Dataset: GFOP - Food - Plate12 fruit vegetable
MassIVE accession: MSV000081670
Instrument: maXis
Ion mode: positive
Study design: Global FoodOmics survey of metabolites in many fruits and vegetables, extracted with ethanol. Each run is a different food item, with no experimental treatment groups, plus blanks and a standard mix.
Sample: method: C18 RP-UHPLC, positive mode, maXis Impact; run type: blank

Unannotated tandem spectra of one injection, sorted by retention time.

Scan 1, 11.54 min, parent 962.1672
<peak_list>
  <Peak mz="962.1700" intensity="0.23"/>
  <Peak mz="960.6627" intensity="1.00"/>
  <Peak mz="960.1412" intensity="0.28"/>
  <Peak mz="959.6384" intensity="0.22"/>
  <Peak mz="737.5027" intensity="0.02"/>
  <Peak mz="679.4620" intensity="0.01"/>
  <Peak mz="621.4182" intensity="0.01"/>
  <Peak mz="117.0924" intensity="0.01"/>
</peak_list>

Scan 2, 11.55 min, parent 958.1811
<peak_list>
  <Peak mz="958.1717" intensity="0.55"/>
  <Peak mz="939.6180" intensity="0.26"/>
  <Peak mz="911.6256" intensity="0.51"/>
  <Peak mz="854.5864" intensity="0.38"/>
  <Peak mz="853.5992" intensity="0.60"/>
  <Peak mz="823.5344" intensity="0.30"/>
  <Peak mz="795.5496" intensity="0.82"/>
  <Peak mz="765.4940" intensity="0.32"/>
  <Peak mz="738.5117" intensity="0.39"/>
  <Peak mz="737.5032" intensity="0.85"/>
  <Peak mz="707.4578" intensity="0.33"/>
  <Peak mz="680.4579" intensity="0.35"/>
  <Peak mz="679.4619" intensity="1.00"/>
  <Peak mz="622.4270" intensity="0.36"/>
  <Peak mz="621.4205" intensity="0.61"/>
  <Peak mz="591.3708" intensity="0.37"/>
  <Peak mz="565.3874" intensity="0.35"/>
  <Peak mz="563.3788" intensity="0.80"/>
  <Peak mz="505.3368" intensity="0.77"/>
  <Peak mz="475.2879" intensity="0.51"/>
  <Peak mz="448.2937" intensity="0.29"/>
  <Peak mz="447.2909" intensity="0.96"/>
  <Peak mz="389.2508" intensity="0.55"/>
  <Peak mz="331.2065" intensity="0.29"/>
  <Peak mz="313.1938" intensity="0.34"/>
  <Peak mz="273.1884" intensity="0.39"/>
  <Peak mz="235.1586" intensity="0.33"/>
  <Peak mz="233.1766" intensity="0.36"/>
  <Peak mz="215.1512" intensity="0.40"/>
  <Peak mz="206.1399" intensity="0.28"/>
  <Peak mz="186.1269" intensity="0.76"/>
  <Peak mz="175.1323" intensity="0.67"/>
  <Peak mz="157.1229" intensity="0.73"/>
  <Peak mz="157.1040" intensity="0.96"/>
  <Peak mz="117.0924" intensity="0.63"/>
  <Peak mz="99.0811" intensity="0.53"/>
</peak_list>

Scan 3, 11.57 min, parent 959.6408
<peak_list>
  <Peak mz="959.6384" intensity="1.00"/>
  <Peak mz="958.1247" intensity="0.03"/>
  <Peak mz="957.6503" intensity="0.03"/>
  <Peak mz="957.1759" intensity="0.03"/>
  <Peak mz="911.6243" intensity="0.06"/>
  <Peak mz="853.5870" intensity="0.04"/>
  <Peak mz="796.5471" intensity="0.03"/>
  <Peak mz="795.5460" intensity="0.08"/>
  <Peak mz="765.4960" intensity="0.06"/>
  <Peak mz="738.5117" intensity="0.03"/>
  <Peak mz="737.5020" intensity="0.07"/>
  <Peak mz="707.4484" intensity="0.03"/>
  <Peak mz="680.4634" intensity="0.04"/>
  <Peak mz="679.4685" intensity="0.06"/>
  <Peak mz="622.4290" intensity="0.03"/>
  <Peak mz="621.4080" intensity="0.05"/>
  <Peak mz="591.3622" intensity="0.03"/>
  <Peak mz="563.3812" intensity="0.06"/>
  <Peak mz="533.3379" intensity="0.03"/>
  <Peak mz="505.3358" intensity="0.06"/>
  <Peak mz="475.2888" intensity="0.03"/>
  <Peak mz="447.2879" intensity="0.04"/>
  <Peak mz="389.2541" intensity="0.04"/>
  <Peak mz="371.2380" intensity="0.03"/>
  <Peak mz="273.1858" intensity="0.03"/>
  <Peak mz="244.1640" intensity="0.04"/>
  <Peak mz="233.1754" intensity="0.05"/>
  <Peak mz="229.1446" intensity="0.03"/>
  <Peak mz="215.1496" intensity="0.04"/>
  <Peak mz="206.1422" intensity="0.04"/>
  <Peak mz="186.1241" intensity="0.05"/>
  <Peak mz="175.1330" intensity="0.05"/>
  <Peak mz="157.1058" intensity="0.03"/>
  <Peak mz="117.0900" intensity="0.06"/>
  <Peak mz="115.0757" intensity="0.03"/>
  <Peak mz="87.0472" intensity="0.04"/>
</peak_list>

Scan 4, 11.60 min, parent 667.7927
<peak_list>
  <Peak mz="667.7861" intensity="1.00"/>
  <Peak mz="665.5370" intensity="0.02"/>
  <Peak mz="648.4426" intensity="0.06"/>
  <Peak mz="648.1047" intensity="0.05"/>
  <Peak mz="647.6506" intensity="0.07"/>
  <Peak mz="646.9355" intensity="0.02"/>
  <Peak mz="510.5657" intensity="0.03"/>
  <Peak mz="447.2946" intensity="0.03"/>
  <Peak mz="409.2750" intensity="0.02"/>
  <Peak mz="383.3993" intensity="0.07"/>
  <Peak mz="381.3865" intensity="0.07"/>
  <Peak mz="136.0656" intensity="0.06"/>
</peak_list>

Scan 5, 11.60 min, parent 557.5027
<peak_list>
  <Peak mz="557.5031" intensity="1.00"/>
</peak_list>

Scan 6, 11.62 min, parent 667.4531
<peak_list>
  <Peak mz="667.4538" intensity="1.00"/>
  <Peak mz="665.5379" intensity="0.04"/>
  <Peak mz="665.4102" intensity="0.02"/>
  <Peak mz="648.7806" intensity="0.01"/>
  <Peak mz="648.6449" intensity="0.02"/>
  <Peak mz="648.4310" intensity="0.02"/>
  <Peak mz="647.6496" intensity="0.05"/>
  <Peak mz="563.3767" intensity="0.02"/>
  <Peak mz="496.3344" intensity="0.02"/>
  <Peak mz="466.3034" intensity="0.03"/>
  <Peak mz="438.7895" intensity="0.02"/>
  <Peak mz="409.2725" intensity="0.03"/>
  <Peak mz="383.4023" intensity="0.02"/>
  <Peak mz="381.3896" intensity="0.02"/>
  <Peak mz="380.2462" intensity="0.02"/>
  <Peak mz="313.2001" intensity="0.01"/>
  <Peak mz="137.0669" intensity="0.03"/>
  <Peak mz="136.0632" intensity="0.03"/>
  <Peak mz="115.9651" intensity="0.02"/>
</peak_list>

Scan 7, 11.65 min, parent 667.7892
<peak_list>
  <Peak mz="667.7888" intensity="1.00"/>
  <Peak mz="665.5310" intensity="0.04"/>
  <Peak mz="648.1130" intensity="0.01"/>
  <Peak mz="647.6428" intensity="0.02"/>
  <Peak mz="621.4210" intensity="0.01"/>
  <Peak mz="563.3740" intensity="0.01"/>
  <Peak mz="505.3427" intensity="0.01"/>
  <Peak mz="496.3239" intensity="0.01"/>
  <Peak mz="467.8111" intensity="0.01"/>
  <Peak mz="467.3128" intensity="0.02"/>
  <Peak mz="448.2978" intensity="0.01"/>
  <Peak mz="447.2929" intensity="0.01"/>
  <Peak mz="438.7886" intensity="0.01"/>
  <Peak mz="438.2882" intensity="0.01"/>
  <Peak mz="437.2794" intensity="0.01"/>
  <Peak mz="409.2792" intensity="0.01"/>
  <Peak mz="383.4026" intensity="0.01"/>
  <Peak mz="381.3792" intensity="0.02"/>
  <Peak mz="351.2221" intensity="0.01"/>
  <Peak mz="311.2988" intensity="0.01"/>
  <Peak mz="233.1745" intensity="0.01"/>
  <Peak mz="215.1449" intensity="0.01"/>
  <Peak mz="136.0628" intensity="0.02"/>
</peak_list>

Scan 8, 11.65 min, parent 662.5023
<peak_list>
  <Peak mz="662.4996" intensity="0.34"/>
  <Peak mz="660.5491" intensity="0.05"/>
  <Peak mz="659.5281" intensity="0.06"/>
  <Peak mz="647.6511" intensity="0.06"/>
  <Peak mz="632.4324" intensity="0.05"/>
  <Peak mz="621.4159" intensity="0.11"/>
  <Peak mz="612.4087" intensity="0.05"/>
  <Peak mz="554.8741" intensity="0.05"/>
  <Peak mz="554.3691" intensity="0.08"/>
  <Peak mz="525.8536" intensity="0.05"/>
  <Peak mz="525.3491" intensity="0.10"/>
  <Peak mz="505.3322" intensity="0.09"/>
  <Peak mz="496.8333" intensity="0.08"/>
  <Peak mz="496.3258" intensity="0.16"/>
  <Peak mz="467.8148" intensity="0.09"/>
  <Peak mz="467.3125" intensity="0.12"/>
  <Peak mz="466.3078" intensity="0.07"/>
  <Peak mz="447.2921" intensity="0.12"/>
  <Peak mz="438.7865" intensity="0.08"/>
  <Peak mz="438.2904" intensity="0.25"/>
  <Peak mz="409.2690" intensity="0.19"/>
  <Peak mz="408.2606" intensity="0.06"/>
  <Peak mz="400.7677" intensity="0.05"/>
  <Peak mz="389.2529" intensity="0.14"/>
  <Peak mz="387.2393" intensity="0.05"/>
  <Peak mz="381.3939" intensity="0.05"/>
  <Peak mz="380.2458" intensity="0.18"/>
  <Peak mz="371.2424" intensity="0.09"/>
  <Peak mz="351.2229" intensity="0.10"/>
  <Peak mz="342.2209" intensity="0.06"/>
  <Peak mz="244.1694" intensity="0.05"/>
  <Peak mz="186.1261" intensity="0.08"/>
  <Peak mz="175.1338" intensity="0.08"/>
  <Peak mz="137.0659" intensity="0.06"/>
  <Peak mz="136.0634" intensity="1.00"/>
  <Peak mz="117.0934" intensity="0.10"/>
</peak_list>

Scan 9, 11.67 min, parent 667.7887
<peak_list>
  <Peak mz="667.7893" intensity="1.00"/>
  <Peak mz="665.5330" intensity="0.02"/>
  <Peak mz="647.6443" intensity="0.01"/>
  <Peak mz="621.4202" intensity="0.01"/>
  <Peak mz="563.3772" intensity="0.01"/>
  <Peak mz="505.3359" intensity="0.01"/>
  <Peak mz="496.8274" intensity="0.01"/>
  <Peak mz="496.3308" intensity="0.01"/>
  <Peak mz="467.8105" intensity="0.01"/>
  <Peak mz="467.3107" intensity="0.01"/>
  <Peak mz="447.2932" intensity="0.01"/>
  <Peak mz="438.7899" intensity="0.01"/>
  <Peak mz="438.2899" intensity="0.02"/>
  <Peak mz="409.7708" intensity="0.01"/>
  <Peak mz="409.2695" intensity="0.01"/>
  <Peak mz="389.2531" intensity="0.01"/>
  <Peak mz="381.3840" intensity="0.01"/>
  <Peak mz="380.2466" intensity="0.01"/>
  <Peak mz="331.2115" intensity="0.01"/>
  <Peak mz="186.1250" intensity="0.01"/>
  <Peak mz="175.1354" intensity="0.01"/>
  <Peak mz="174.0729" intensity="0.01"/>
  <Peak mz="136.0635" intensity="0.01"/>
</peak_list>

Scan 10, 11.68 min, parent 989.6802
<peak_list>
  <Peak mz="989.6821" intensity="1.00"/>
  <Peak mz="986.6885" intensity="0.01"/>
  <Peak mz="795.5400" intensity="0.03"/>
  <Peak mz="737.4988" intensity="0.02"/>
  <Peak mz="679.4583" intensity="0.02"/>
  <Peak mz="563.3718" intensity="0.02"/>
  <Peak mz="505.3351" intensity="0.01"/>
  <Peak mz="447.2961" intensity="0.02"/>
  <Peak mz="291.2168" intensity="0.02"/>
  <Peak mz="244.1663" intensity="0.01"/>
  <Peak mz="117.0922" intensity="0.03"/>
  <Peak mz="107.1204" intensity="0.01"/>
</peak_list>

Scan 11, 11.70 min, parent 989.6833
<peak_list>
  <Peak mz="989.6821" intensity="1.00"/>
  <Peak mz="988.1292" intensity="0.01"/>
  <Peak mz="987.7090" intensity="0.01"/>
  <Peak mz="987.2069" intensity="0.01"/>
  <Peak mz="986.6921" intensity="0.01"/>
  <Peak mz="911.6268" intensity="0.01"/>
  <Peak mz="853.5959" intensity="0.01"/>
  <Peak mz="795.5492" intensity="0.01"/>
  <Peak mz="765.5059" intensity="0.01"/>
  <Peak mz="737.5046" intensity="0.02"/>
  <Peak mz="621.4120" intensity="0.02"/>
  <Peak mz="563.3836" intensity="0.01"/>
  <Peak mz="533.3249" intensity="0.01"/>
  <Peak mz="505.3341" intensity="0.01"/>
  <Peak mz="447.2991" intensity="0.01"/>
  <Peak mz="215.1463" intensity="0.01"/>
  <Peak mz="175.1310" intensity="0.01"/>
  <Peak mz="117.0916" intensity="0.01"/>
  <Peak mz="87.0439" intensity="0.02"/>
</peak_list>

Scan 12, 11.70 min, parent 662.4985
<peak_list>
  <Peak mz="662.5007" intensity="0.25"/>
  <Peak mz="621.4222" intensity="0.12"/>
  <Peak mz="583.3928" intensity="0.10"/>
  <Peak mz="563.3761" intensity="0.11"/>
  <Peak mz="554.8777" intensity="0.08"/>
  <Peak mz="554.3676" intensity="0.15"/>
  <Peak mz="525.8525" intensity="0.17"/>
  <Peak mz="525.3494" intensity="0.27"/>
  <Peak mz="505.3369" intensity="0.24"/>
  <Peak mz="496.8302" intensity="0.18"/>
  <Peak mz="496.3298" intensity="0.36"/>
  <Peak mz="467.8085" intensity="0.22"/>
  <Peak mz="467.3132" intensity="0.40"/>
  <Peak mz="448.2950" intensity="0.10"/>
  <Peak mz="447.2936" intensity="0.34"/>
  <Peak mz="438.7892" intensity="0.21"/>
  <Peak mz="438.2906" intensity="0.40"/>
  <Peak mz="429.2815" intensity="0.09"/>
  <Peak mz="409.7686" intensity="0.23"/>
  <Peak mz="409.2658" intensity="0.46"/>
  <Peak mz="389.2516" intensity="0.23"/>
  <Peak mz="380.7493" intensity="0.17"/>
  <Peak mz="380.2476" intensity="0.33"/>
  <Peak mz="371.2386" intensity="0.13"/>
  <Peak mz="351.2242" intensity="0.20"/>
  <Peak mz="342.2204" intensity="0.13"/>
  <Peak mz="331.2097" intensity="0.12"/>
  <Peak mz="322.2069" intensity="0.09"/>
  <Peak mz="313.2004" intensity="0.11"/>
  <Peak mz="215.1444" intensity="0.11"/>
  <Peak mz="186.1266" intensity="0.12"/>
  <Peak mz="175.1345" intensity="0.12"/>
  <Peak mz="157.1056" intensity="0.08"/>
  <Peak mz="137.0659" intensity="0.08"/>
  <Peak mz="136.0629" intensity="1.00"/>
  <Peak mz="117.0927" intensity="0.14"/>
</peak_list>
